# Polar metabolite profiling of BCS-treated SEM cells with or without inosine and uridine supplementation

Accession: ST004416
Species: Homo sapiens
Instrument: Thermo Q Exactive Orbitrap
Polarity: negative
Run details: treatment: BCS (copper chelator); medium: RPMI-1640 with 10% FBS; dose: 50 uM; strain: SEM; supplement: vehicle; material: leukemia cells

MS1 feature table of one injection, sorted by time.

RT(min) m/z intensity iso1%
10.36 243.015 1.5e5 -
10.36 152.037 1.2e5 -
10.38 309.046 1.1e6 -
10.38 189.022 4.1e5 -
10.38 200.998 1.5e5 -
10.38 139.024 9.0e4 -
10.38 533.205 7.7e4 -
10.39 112.989 7.2e5 -
10.39 134.990 6.6e5 -
10.39 71.014 5.0e5 -
10.39 241.012 4.6e5 -
10.39 135.075 4.2e5 -
10.39 406.044 1.7e5 -
10.39 174.042 1.1e5 -
10.39 145.052 1.1e5 -
10.39 86.025 1.0e5 -
10.39 121.042 7.3e4 -
10.41 155.000 6.1e5 -
10.41 326.188 1.7e5 -
10.41 132.037 1.4e5 -
10.41 143.109 1.4e5 -
10.41 113.037 1.3e5 -
10.41 346.056 1.0e5 -
10.43 157.027 4.0e5 -
10.43 114.021 2.8e5 -
10.43 197.019 1.9e5 -
10.43 372.003 1.6e5 -
10.43 281.051 1.4e5 -
10.43 422.933 1.2e5 -
10.43 345.028 1.2e5 -
10.43 139.995 9.2e4 -
10.43 160.031 8.5e4 -
10.45 115.041 9.6e4 -
10.45 321.027 8.9e4 -
10.45 86.001 7.7e4 -
10.45 317.015 6.9e4 -
10.47 557.081 2.5e5 -
10.47 342.076 1.7e5 -
10.47 409.031 1.4e5 -
10.47 467.047 1.3e5 -
10.47 221.031 8.8e4 -
10.49 263.041 2.1e5 -
10.49 465.088 1.4e5 -
10.49 156.014 8.9e4 -
10.49 168.014 8.6e4 -
10.51 593.042 1.3e5 -
10.51 154.982 9.9e4 -
10.51 263.058 9.7e4 -
10.51 461.073 9.6e4 -
10.53 539.069 2.9e5 -
10.53 396.971 2.7e5 -
10.53 468.066 2.7e5 -
10.53 603.990 1.5e5 -
10.53 407.083 1.2e5 -
10.53 555.065 9.8e4 -
10.53 558.113 8.9e4 -
10.55 135.073 4.4e5 -
10.55 71.014 3.8e5 -
10.55 72.993 3.1e5 -
10.55 461.057 2.0e5 -
10.55 495.080 8.8e4 -
10.55 119.036 7.9e4 -
10.57 341.073 1.0e6 -
10.57 87.009 9.5e5 -
10.57 379.088 2.8e5 -
10.57 297.883 2.2e5 -
10.57 135.016 1.5e5 -
10.57 248.973 1.3e5 -
10.57 207.005 1.3e5 -
10.57 129.057 1.1e5 -
10.57 111.021 6.3e4 -
10.59 285.073 2.8e5 -
10.59 239.004 2.4e5 -
10.59 175.018 2.0e5 -
10.59 368.977 8.8e4 -
10.59 336.327 8.6e4 -
10.59 175.087 7.4e4 -
10.61 303.083 8.9e5 13
10.61 96.960 4.7e5 -
10.61 295.885 3.0e5 -
10.61 367.052 2.8e5 -
10.61 451.073 2.4e5 -
10.61 303.017 1.8e5 -
10.61 423.247 1.4e5 -
10.61 171.008 7.8e4 -
10.61 237.125 6.0e4 -
10.63 334.010 1.5e6 -
10.63 184.987 3.6e5 -
10.63 72.993 2.9e5 -
10.63 149.010 2.8e5 -
10.63 319.012 1.6e5 -
10.63 291.036 1.2e5 -
10.63 284.268 1.2e5 -
10.63 171.104 1.2e5 -
10.63 280.056 1.1e5 -
10.63 379.008 1.1e5 -
10.63 299.041 1.0e5 -
10.63 128.000 9.6e4 -
10.63 185.113 9.5e4 -
10.63 238.008 8.2e4 -
10.63 230.000 7.9e4 -
10.63 453.993 7.5e4 -
10.65 235.046 6.1e5 -
10.65 71.014 3.2e5 -
10.65 135.049 1.5e5 -
10.65 246.990 1.2e5 -
10.65 172.987 8.4e4 -
10.65 219.176 7.5e4 -
10.65 265.020 7.3e4 -
10.67 402.011 1.7e5 -
10.67 406.044 1.0e5 -
10.67 367.973 9.9e4 -
10.67 197.003 9.5e4 -
10.67 440.086 7.1e4 -
10.67 206.031 5.1e4 -
10.69 713.504 5.9e4 -
10.69 171.989 4.5e4 -
10.71 117.021 8.5e5 -
10.71 275.041 2.5e5 -
10.71 382.965 8.4e4 -
10.71 121.042 7.0e4 -
10.71 291.009 5.4e4 -
10.71 233.155 5.1e4 -
10.72 667.024 1.8e5 -
10.72 247.046 8.7e4 -
10.72 558.113 8.1e4 -
10.72 211.002 7.0e4 -
10.74 112.989 5.9e5 -
10.74 541.085 2.7e5 -
10.74 395.064 2.4e5 -
10.74 525.053 2.1e5 -
10.74 491.048 1.2e5 -
10.74 213.041 1.1e5 -
10.74 257.030 7.9e4 -
10.74 394.068 7.0e4 -
10.74 540.088 6.9e4 -
10.74 509.060 6.5e4 -
10.76 524.078 1.0e5 -
10.76 129.057 9.4e4 -
10.76 294.179 7.3e4 -
10.76 689.008 7.3e4 -
10.76 100.012 6.9e4 -
10.76 180.060 6.7e4 -
10.76 365.053 6.4e4 -
10.76 118.024 6.1e4 -
10.78 135.073 3.3e5 -
10.78 265.056 3.2e5 -
10.78 261.948 2.4e5 -
10.78 404.028 1.2e5 -
10.78 148.995 9.6e4 -
10.78 533.206 8.8e4 -
10.78 201.005 7.9e4 -
10.78 353.043 7.5e4 -
10.80 96.960 6.8e5 -
10.80 76.970 4.0e5 -
10.80 427.073 2.4e5 -
10.80 395.027 1.7e5 -
10.80 343.031 1.6e5 -
10.80 423.255 1.3e5 -
10.80 449.037 1.1e5 -
10.80 249.062 9.7e4 -
10.80 409.063 7.1e4 -
10.80 288.975 6.9e4 -
10.82 334.046 1.6e6 -
10.82 128.037 1.3e6 -
10.82 365.035 3.4e5 -
10.82 295.067 1.1e5 -
10.82 387.016 7.7e4 -
10.82 365.072 6.6e4 -
10.82 229.036 6.3e4 -
10.82 216.015 5.7e4 -
10.82 134.019 5.2e4 -
10.84 483.043 8.4e5 19
10.84 441.069 4.3e5 18
10.84 425.072 3.5e5 -
10.84 168.982 2.6e5 -
10.84 337.022 1.8e5 -
10.84 407.063 1.7e5 -
10.84 254.979 1.5e5 -
10.84 238.979 1.2e5 -
10.84 171.140 1.0e5 -
10.84 291.053 9.3e4 -
10.84 208.987 8.0e4 -
10.84 286.919 6.6e4 -
10.84 368.966 5.3e4 -
10.86 426.069 1.4e6 -
10.86 117.021 7.6e5 -
10.86 175.036 4.4e5 -
10.86 495.043 4.3e5 18
10.86 440.998 2.4e5 -
10.86 477.069 2.2e5 -
10.86 439.034 2.2e5 -
10.86 312.008 2.1e5 -
10.86 313.020 1.0e5 -
10.86 421.007 8.6e4 -
10.86 130.089 7.9e4 -
10.86 156.031 6.7e4 -
10.86 338.066 5.8e4 -
10.86 352.057 5.4e4 -
10.88 128.037 1.3e6 7
10.88 523.074 4.3e5 -
10.88 285.025 3.3e5 -
10.88 744.086 2.9e5 29
10.88 193.036 2.3e5 -
10.88 522.078 1.1e5 -
10.88 417.052 1.1e5 -
10.88 555.065 8.2e4 -
10.88 454.091 7.7e4 -
10.88 738.000 7.5e4 -
10.88 158.010 6.2e4 -
10.90 279.036 1.1e6 10
10.90 96.960 9.6e5 -
10.90 313.004 9.0e5 6
10.90 304.982 7.8e5 -
10.90 426.057 4.6e5 -
10.90 482.047 2.8e5 -
10.90 353.053 1.7e5 -
10.90 439.020 1.1e5 -
10.90 494.047 9.1e4 -
10.90 170.995 8.3e4 -
10.90 157.088 6.9e4 -
10.90 383.064 6.1e4 -
10.90 101.061 5.8e4 -
10.90 475.056 5.6e4 -
10.90 164.036 5.3e4 -
10.92 87.009 9.7e5 -
10.92 409.099 6.7e5 -
10.92 408.059 6.0e5 -
10.92 485.060 3.6e5 -
10.92 135.027 1.8e5 -
10.92 497.059 1.6e5 -
10.92 443.013 1.4e5 -
10.92 467.084 1.2e5 -
10.92 440.073 1.1e5 -
10.92 428.074 1.1e5 -
10.92 484.063 9.6e4 -
10.92 283.067 8.9e4 -
10.92 227.022 7.9e4 -
10.92 237.026 7.8e4 -
10.94 100.988 4.2e5 -
10.94 453.089 3.3e5 -
10.94 268.039 2.8e5 22
10.94 371.538 2.3e5 34
10.94 441.050 1.4e5 -
10.94 143.073 5.7e4 -
10.96 377.016 9.5e4 -
10.96 156.014 9.2e4 -
10.96 305.986 7.5e4 -
10.96 479.049 6.4e4 -
10.96 318.979 6.1e4 -
10.98 161.027 5.3e5 -
10.98 338.966 3.7e5 -
10.98 247.007 2.3e5 -
10.98 416.943 1.7e5 -
10.98 88.965 1.7e5 -
10.98 160.031 1.4e5 -
10.98 410.102 1.4e5 -
10.98 505.083 1.3e5 -
10.98 173.027 6.6e4 -
10.98 440.037 5.5e4 -
11.00 233.011 1.3e6 9
11.00 99.009 8.9e5 -
11.00 322.971 3.6e5 -
11.00 323.006 2.3e5 -
11.00 364.021 1.5e5 -
11.00 340.982 1.5e5 -
11.00 114.986 1.1e5 -
11.00 318.992 1.0e5 -
11.00 109.042 9.9e4 -
11.00 392.053 9.7e4 -
11.00 461.093 6.7e4 -
11.00 136.037 6.1e4 -
11.02 306.015 1.7e6 -
11.02 365.017 5.1e5 -
11.02 617.154 3.0e5 25
11.02 336.057 1.9e5 -
11.02 400.984 1.9e5 -
11.02 617.955 1.4e5 -
11.02 149.956 1.2e5 -
11.02 418.959 1.0e5 -
11.02 191.038 6.0e4 -
11.02 393.067 5.9e4 -
11.02 410.986 5.1e4 -
11.04 128.037 1.2e6 -
11.04 117.021 5.3e5 -
11.04 232.015 3.8e5 -
11.04 588.075 3.1e5 21
11.04 299.916 2.4e5 34
11.04 611.148 1.4e5 -
11.04 321.008 1.4e5 -
11.04 201.022 1.3e5 -
11.04 320.991 1.2e5 -
11.04 202.942 1.1e5 -
11.04 328.980 8.9e4 -
11.04 277.018 7.6e4 -
11.04 244.015 6.0e4 -
11.04 309.992 5.3e4 -
11.04 116.008 4.1e4 -
11.06 273.006 1.4e6 -
11.06 289.001 1.2e6 8
11.06 261.006 7.6e5 9
11.06 301.020 7.5e5 14
11.06 263.021 4.5e5 -
11.06 272.009 4.2e5 -
11.06 128.969 3.5e5 -
11.06 288.004 3.3e5 -
11.06 221.939 3.1e5 -
11.06 245.030 3.1e5 -
11.06 215.057 3.0e5 -
11.06 175.036 2.9e5 -
11.06 291.016 2.6e5 -
11.06 245.011 2.4e5 -
11.06 235.027 2.3e5 -
11.06 260.009 2.0e5 -
11.06 510.956 1.9e5 -
11.06 154.948 1.7e5 -
11.06 175.018 1.7e5 -
11.06 262.025 1.6e5 -
11.06 226.933 1.3e5 -
11.06 185.988 1.2e5 -
11.06 186.966 1.2e5 -
11.06 132.000 1.2e5 -
11.06 200.954 1.1e5 -
11.06 282.957 1.1e5 -
11.06 232.925 8.9e4 -
11.06 325.022 8.2e4 -
11.06 471.099 7.1e4 -
11.06 189.005 7.0e4 -
11.06 277.001 6.0e4 -
11.06 230.996 5.2e4 -
11.06 95.014 4.7e4 -
11.06 306.028 4.4e4 -
11.08 210.973 7.8e5 -
11.08 110.971 4.6e5 -
11.08 132.996 4.0e5 -
11.08 88.991 3.6e5 -
11.08 200.966 3.2e5 -
11.08 376.894 2.3e5 -
11.08 300.914 1.8e5 -
11.08 290.948 1.7e5 -
11.08 88.992 1.3e5 -
11.08 289.949 1.0e5 -
11.08 308.073 9.8e4 -
11.08 203.984 9.6e4 -
11.08 269.943 7.5e4 -
11.08 437.038 5.0e4 -
11.10 203.021 3.9e5 12
11.10 204.980 2.8e5 -
11.10 209.977 2.1e5 -
11.10 89.010 2.0e5 -
11.10 452.082 2.0e5 -
11.10 155.036 1.3e5 -
11.10 201.052 1.3e5 -
11.10 290.020 8.3e4 -
11.10 192.962 7.6e4 -
11.10 400.949 7.6e4 -
11.12 288.950 6.1e5 -
11.12 201.041 4.4e5 -
11.12 270.939 2.7e5 -
11.12 391.052 2.6e5 -
11.12 166.976 2.0e5 -
11.12 287.953 1.8e5 -
11.12 278.998 1.3e5 -
11.12 384.989 1.2e5 -
11.12 274.009 1.0e5 -
11.12 246.062 1.0e5 -
11.12 175.087 9.0e4 -
11.12 312.943 7.9e4 -
11.12 115.078 5.8e4 -
11.12 364.053 5.5e4 -
11.14 368.994 8.1e4 -
11.16 281.015 3.8e5 -
11.16 425.094 1.1e5 -
11.16 225.538 1.0e5 -
11.16 251.077 8.4e4 -
11.16 228.052 5.2e4 -
11.18 410.047 9.1e5 -
11.18 99.009 8.0e5 7
11.18 261.073 1.5e5 -
11.18 208.938 1.1e5 -
11.18 153.021 9.4e4 -
11.18 366.927 9.0e4 -
11.18 143.036 8.2e4 -
11.18 211.973 6.4e4 -
11.18 145.052 6.3e4 -
11.18 139.024 6.2e4 -
11.20 205.000 1.6e6 10
11.20 408.047 1.5e6 -
11.20 175.018 1.9e5 -
11.20 175.020 1.8e5 -
11.20 247.057 1.2e5 -
11.20 421.007 7.0e4 -
11.20 441.033 4.8e4 -
11.22 145.016 1.4e6 -
11.22 265.020 9.9e5 11
11.22 393.048 4.0e5 -
11.22 439.054 3.6e5 14
11.22 396.971 2.6e5 -
11.22 235.010 2.1e5 -
11.22 438.057 9.4e4 -
